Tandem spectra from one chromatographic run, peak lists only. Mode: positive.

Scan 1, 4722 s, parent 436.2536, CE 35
# > 60 %
418.4995
# 25–60 %
279.2697, 348.3042, 377.3094
# 5–25 %
155.0471, 182.8701, 337.3419, 376.1326, 415.3527, 417.7666

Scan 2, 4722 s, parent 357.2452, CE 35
# > 60 %
339.3532
# 5–25 %
269.1045, 321.1596
# ≤ 5 %
181.0346, 185.1011, 197.0977, 209.1858, 231.1151, 263.1767, 311.0523

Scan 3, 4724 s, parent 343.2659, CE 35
# > 60 %
325.2104
# ≤ 5 %
307.2578

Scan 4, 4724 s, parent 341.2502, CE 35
# > 60 %
323.2249
# 5–25 %
247.2075, 305.1891
# ≤ 5 %
109.0222, 121.0438, 135.1046, 146.9706, 160.9900, 299.0880

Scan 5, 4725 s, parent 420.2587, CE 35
# > 60 %
402.1613
# 25–60 %
368.9601, 384.7884
# 5–25 %
166.9755, 327.3359, 330.1772, 348.1136, 374.3284, 388.9690, 403.1385

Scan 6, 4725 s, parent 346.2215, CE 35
# > 60 %
328.1054
# 25–60 %
295.2189, 327.1843, 328.9960
# 5–25 %
268.9966, 293.1600, 297.1125, 302.3067, 309.8536, 311.1733

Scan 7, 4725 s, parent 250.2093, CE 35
# > 60 %
174.1235, 232.1509
# 25–60 %
204.1278, 208.2070, 222.0553
# 5–25 %
115.8431, 135.0115, 136.1608, 194.0909, 209.0557

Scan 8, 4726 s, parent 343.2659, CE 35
# > 60 %
325.2199
# ≤ 5 %
307.2285

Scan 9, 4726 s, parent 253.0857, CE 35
# > 60 %
150.9440
# 25–60 %
235.1952
# 5–25 %
123.1210, 129.0735, 167.1565, 195.0582, 197.1179, 217.0684, 225.0315, 238.0921

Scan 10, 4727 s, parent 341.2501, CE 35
# > 60 %
323.2368
# ≤ 5 %
120.9963, 135.0242, 147.0497, 149.0678, 173.0565, 247.2330, 305.1528

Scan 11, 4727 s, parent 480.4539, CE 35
# > 60 %
462.2710
# 25–60 %
420.1910, 463.2952
# 5–25 %
323.3719, 347.7595, 363.3275, 434.0801, 435.4771, 444.3611, 445.3376

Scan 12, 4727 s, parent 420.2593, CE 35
# > 60 %
402.2963
# 25–60 %
353.1516, 402.9872
# 5–25 %
168.9753, 226.9822, 255.0300, 332.1506, 385.0432, 388.9597, 401.6685

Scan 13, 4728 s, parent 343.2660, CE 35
# > 60 %
325.2473
# ≤ 5 %
307.3255

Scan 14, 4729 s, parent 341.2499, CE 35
# > 60 %
323.2494
# 5–25 %
247.2571
# ≤ 5 %
121.0821, 135.0163, 305.2533

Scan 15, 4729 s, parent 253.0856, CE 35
# > 60 %
150.9685
# 25–60 %
235.1641
# 5–25 %
128.9940, 179.0723, 197.1054, 217.0859, 225.0414, 238.0993
# ≤ 5 %
195.0836, 236.0172

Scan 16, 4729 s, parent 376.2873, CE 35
# > 60 %
358.3543
# 25–60 %
123.0990, 359.1338
# 5–25 %
118.0762, 122.0520, 153.9494, 313.2158, 319.9398, 326.3303, 332.3626

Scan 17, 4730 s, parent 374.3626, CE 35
# > 60 %
326.3773
# 25–60 %
356.3871
# 5–25 %
122.0872

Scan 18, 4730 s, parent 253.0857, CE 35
# > 60 %
150.9590
# 5–25 %
128.9782, 176.8686, 195.1654, 196.9966, 207.0906, 217.1692, 225.1594, 235.0923, 238.0257

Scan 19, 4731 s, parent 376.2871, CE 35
# > 60 %
328.2688, 357.4013
# 25–60 %
326.8311, 340.9018
# 5–25 %
125.0226, 229.1603, 268.3252, 294.8058, 332.3713, 339.3164

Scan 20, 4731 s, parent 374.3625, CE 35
# > 60 %
326.3253
# 25–60 %
356.3703
# 5–25 %
121.9909
# ≤ 5 %
118.1347

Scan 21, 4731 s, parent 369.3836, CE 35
# > 60 %
324.3435
# ≤ 5 %
351.2593

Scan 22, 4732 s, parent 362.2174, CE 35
# > 60 %
344.3697, 345.1219
# 25–60 %
227.2665, 255.1226, 256.8931, 302.0743, 318.3072, 326.2950, 343.3619
# 5–25 %
327.2430

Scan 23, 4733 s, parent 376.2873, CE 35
# > 60 %
357.4085
# 25–60 %
358.4394
# 5–25 %
118.0465, 295.3556, 312.8336, 326.3475, 340.1596, 341.2528
# ≤ 5 %
121.9937, 169.0020

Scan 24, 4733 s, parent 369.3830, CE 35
# > 60 %
324.3867
# ≤ 5 %
351.3893

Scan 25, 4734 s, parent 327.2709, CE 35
# > 60 %
252.9371, 311.1782
# 25–60 %
251.0353
# 5–25 %
175.0017, 176.9875, 196.9759, 255.0812, 283.1800, 293.1858, 312.1928

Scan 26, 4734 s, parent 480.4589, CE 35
# > 60 %
462.4302
# 25–60 %
463.3867
# 5–25 %
144.9729, 268.1728, 419.2143, 422.7963, 434.0878, 436.4427, 444.8746, 473.0307

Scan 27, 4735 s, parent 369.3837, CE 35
# > 60 %
324.3549
# ≤ 5 %
351.2266

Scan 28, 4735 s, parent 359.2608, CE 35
# > 60 %
341.3105
# 25–60 %
296.3391
# 5–25 %
215.0004, 251.1846, 265.0279
# ≤ 5 %
121.0411, 267.2714, 294.9157, 314.1996, 323.3248

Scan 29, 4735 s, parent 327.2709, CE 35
# > 60 %
250.8806, 252.9015, 311.1917
# 5–25 %
137.0442, 174.8815, 176.9452, 182.8416, 255.1146, 283.2247, 297.3240

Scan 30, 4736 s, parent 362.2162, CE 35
# > 60 %
344.0273
# 25–60 %
318.1878, 344.6729, 345.3409
# 5–25 %
123.0847, 233.0596, 258.1107, 262.3146, 270.1469, 327.3726

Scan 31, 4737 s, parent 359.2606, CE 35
# > 60 %
341.2663
# 5–25 %
251.3155, 342.0749
# ≤ 5 %
106.1026, 151.1017, 209.0023, 227.2530, 233.2546, 271.2997, 299.3085

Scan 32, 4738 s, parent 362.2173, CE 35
# > 60 %
344.1654
# 25–60 %
278.9901, 304.0681
# 5–25 %
177.0349, 302.2687, 326.2391, 327.1626, 331.3260, 346.0539, 352.7987

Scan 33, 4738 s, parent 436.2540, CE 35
# > 60 %
418.3811
# 5–25 %
211.1281, 308.1438, 376.3286, 393.8983, 394.9536, 400.4194, 404.6726, 413.4007, 419.2261

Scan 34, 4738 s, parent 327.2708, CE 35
# > 60 %
252.9489, 311.2021
# 25–60 %
250.8542
# 5–25 %
136.9994, 174.8825, 181.1659, 197.0466, 255.0909, 283.1226, 311.9651

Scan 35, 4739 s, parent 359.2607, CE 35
# > 60 %
341.3046
# 5–25 %
197.1952, 251.0902, 265.3154, 323.1719
# ≤ 5 %
151.1522, 247.0266, 255.2076, 317.9301, 342.1777

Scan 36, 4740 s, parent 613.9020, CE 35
# > 60 %
539.5439, 595.3876
# 25–60 %
209.2386, 401.3613, 509.2783, 553.2977, 555.2963, 567.6114, 568.4380, 596.2344

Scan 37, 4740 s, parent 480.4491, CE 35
# > 60 %
463.3465
# 25–60 %
207.0406, 362.3062, 393.4460, 416.9740, 434.4901
# 5–25 %
323.3511, 408.8235, 418.9340, 438.8786

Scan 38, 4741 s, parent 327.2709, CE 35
# > 60 %
310.2014
# 5–25 %
250.2179, 311.1973
# ≤ 5 %
111.0003, 143.0081, 214.1550, 227.1611, 228.1464, 268.2924, 282.1788

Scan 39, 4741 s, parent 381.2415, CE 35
# > 60 %
363.2450
# 5–25 %
293.1840, 321.0032, 323.3000, 335.2064
# ≤ 5 %
195.1554, 249.2472, 307.3169, 309.3234, 364.3223

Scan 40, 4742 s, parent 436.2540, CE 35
# > 60 %
418.1592
# 5–25 %
291.9006, 306.2924, 322.2513, 376.2740, 378.2636, 390.3617, 397.9586, 400.2820, 418.9796

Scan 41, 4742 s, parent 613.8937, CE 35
# > 60 %
595.3574, 596.3732
# 25–60 %
278.1118, 351.2875, 539.2888
# 5–25 %
221.0248, 366.3674, 512.3920, 553.4633, 584.6205

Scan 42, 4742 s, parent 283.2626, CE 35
# > 60 %
265.2148
# 25–60 %
247.3066
# 5–25 %
95.0758, 96.8908, 108.9259, 121.0513, 135.0707, 148.9975, 177.1510, 267.2048

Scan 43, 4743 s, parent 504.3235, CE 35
# > 60 %
487.2554
# 5–25 %
486.5008
# ≤ 5 %
431.5125, 458.3530, 463.1407, 468.9771

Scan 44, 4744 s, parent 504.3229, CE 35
# > 60 %
487.1820

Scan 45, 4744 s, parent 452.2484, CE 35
# > 60 %
434.3936
# 25–60 %
250.1324, 321.9299, 394.0737
# 5–25 %
192.1540, 364.4075, 388.3228, 393.0711, 405.7032, 416.4644

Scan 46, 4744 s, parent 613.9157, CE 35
# > 60 %
539.2589, 595.3140
# 25–60 %
293.1972, 349.3570, 395.4221, 429.3950, 437.3900, 483.3651, 499.3314, 525.2751

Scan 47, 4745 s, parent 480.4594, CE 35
# > 60 %
463.3022
# 25–60 %
462.2845
# 5–25 %
261.1946, 291.1059, 349.3161, 416.7338, 422.4670, 430.9970, 443.9957, 453.2526

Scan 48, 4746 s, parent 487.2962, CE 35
# > 60 %
431.1404
# 25–60 %
375.2297
# ≤ 5 %
469.3292

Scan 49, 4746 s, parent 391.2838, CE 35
# > 60 %
149.0422
# 25–60 %
150.0824, 374.3388
# 5–25 %
112.9606, 166.9294, 179.1424, 280.1306, 346.2696, 356.8266, 361.2341

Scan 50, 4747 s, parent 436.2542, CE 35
# > 60 %
418.3744
# 25–60 %
348.2313, 378.1224, 417.7513
# 5–25 %
156.9802, 384.9402, 390.2682, 390.9025, 401.0886, 419.1697

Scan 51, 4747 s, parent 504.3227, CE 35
# > 60 %
487.1443
# 5–25 %
468.7683

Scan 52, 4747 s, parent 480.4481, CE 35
# > 60 %
462.3448, 463.2302
# 25–60 %
292.3641, 392.0597
# 5–25 %
359.3003, 402.4363, 418.1609, 420.2370, 421.3034, 445.2634

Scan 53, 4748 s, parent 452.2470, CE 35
# > 60 %
394.3094, 433.7086, 434.4690
# 25–60 %
165.2165, 321.9947, 432.1310
# 5–25 %
224.1202, 378.3384, 381.4076, 411.0121

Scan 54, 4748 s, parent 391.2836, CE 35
# > 60 %
148.9377, 150.0856
# 25–60 %
166.8987, 168.1621, 279.1495, 280.0984, 343.0590, 357.1793, 374.2408
# 5–25 %
305.1546

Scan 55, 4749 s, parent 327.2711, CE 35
# > 60 %
310.2021
# 5–25 %
214.1221, 250.2808, 292.2760, 311.1320
# ≤ 5 %
130.0134, 228.1444, 251.9044, 282.2373, 286.7310

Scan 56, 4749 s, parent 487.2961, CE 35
# > 60 %
431.1919
# 25–60 %
375.2989
# ≤ 5 %
469.2957

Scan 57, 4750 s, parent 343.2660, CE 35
# > 60 %
325.2004
# ≤ 5 %
307.2079

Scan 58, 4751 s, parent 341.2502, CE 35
# > 60 %
323.2574
# ≤ 5 %
121.0977, 135.0797, 245.1725, 247.2664, 305.2586

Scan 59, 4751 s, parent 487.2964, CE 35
# > 60 %
431.1440
# 25–60 %
375.2691
# 5–25 %
469.1568
# ≤ 5 %
357.1338, 441.2016

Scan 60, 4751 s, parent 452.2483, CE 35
# > 60 %
434.3220
# 25–60 %
157.1298, 238.1614, 266.2625, 286.9717, 308.1685, 365.1591, 406.1442, 416.5085, 435.0931

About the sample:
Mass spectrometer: LTQ-FT (Thermo Fisher Scientific)
Sample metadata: blank or medium control
Dataset: LC-MS analysis of parsley
